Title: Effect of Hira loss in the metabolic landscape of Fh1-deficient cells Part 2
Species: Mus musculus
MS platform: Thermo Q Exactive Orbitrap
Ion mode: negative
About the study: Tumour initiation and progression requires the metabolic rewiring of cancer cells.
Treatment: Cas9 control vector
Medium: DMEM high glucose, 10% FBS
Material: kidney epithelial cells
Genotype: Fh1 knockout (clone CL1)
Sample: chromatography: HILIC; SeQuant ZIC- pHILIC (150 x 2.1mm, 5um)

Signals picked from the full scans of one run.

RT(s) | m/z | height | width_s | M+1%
777 | 126.500 | 7.7e4 | 15 | -
778 | 263.475 | 6.8e5 | 16 | 22
778 | 98.967 | 3.0e5 | 82 | -
778 | 724.915 | 1.2e5 | 18 | -
778 | 382.551 | 9.4e4 | 9 | -
779 | 288.132 | 8.6e5 | 9 | 14
779 | 264.474 | 1.4e5 | 13 | -
779 | 386.108 | 1.2e5 | 7 | -
779 | 506.038 | 7.9e4 | 18 | -
779 | 672.913 | 7.3e4 | 11 | -
780 | 454.977 | 6.6e5 | 9 | 10
780 | 519.052 | 4.3e5 | 5 | -
780 | 373.100 | 4.0e5 | 10 | -
780 | 766.020 | 3.2e5 | 9 | -
780 | 506.028 | 2.1e5 | 14 | -
780 | 574.936 | 1.5e5 | 9 | -
780 | 358.948 | 9.6e4 | 5 | -
780 | 97.041 | 9.5e4 | 16 | -
780 | 308.979 | 8.5e4 | 11 | -
782 | 742.070 | 5.1e5 | 10 | 32
782 | 309.507 | 1.4e5 | 13 | -
782 | 552.954 | 1.2e5 | 10 | -
782 | 516.973 | 1.0e5 | 13 | -
782 | 170.028 | 7.6e4 | 28 | -
782 | 788.000 | 7.5e4 | 9 | -
783 | 98.025 | 7.9e5 | 13 | -
783 | 216.981 | 5.8e5 | 10 | 7
783 | 440.133 | 2.3e5 | 10 | 19
783 | 219.563 | 2.2e5 | 10 | 25
783 | 445.016 | 1.2e5 | 6 | -
783 | 476.959 | 1.2e5 | 10 | -
783 | 840.047 | 1.2e5 | 9 | -
783 | 471.078 | 1.0e5 | 8 | -
783 | 109.041 | 9.5e4 | 19 | -
783 | 118.999 | 8.2e4 | 10 | -
784 | 821.899 | 1.7e5 | 28 | -
784 | 149.009 | 1.1e5 | 19 | -
785 | 117.019 | 9.3e5 | 191 | -
787 | 625.948 | 5.1e5 | 26 | -
787 | 303.084 | 2.4e5 | 8 | -
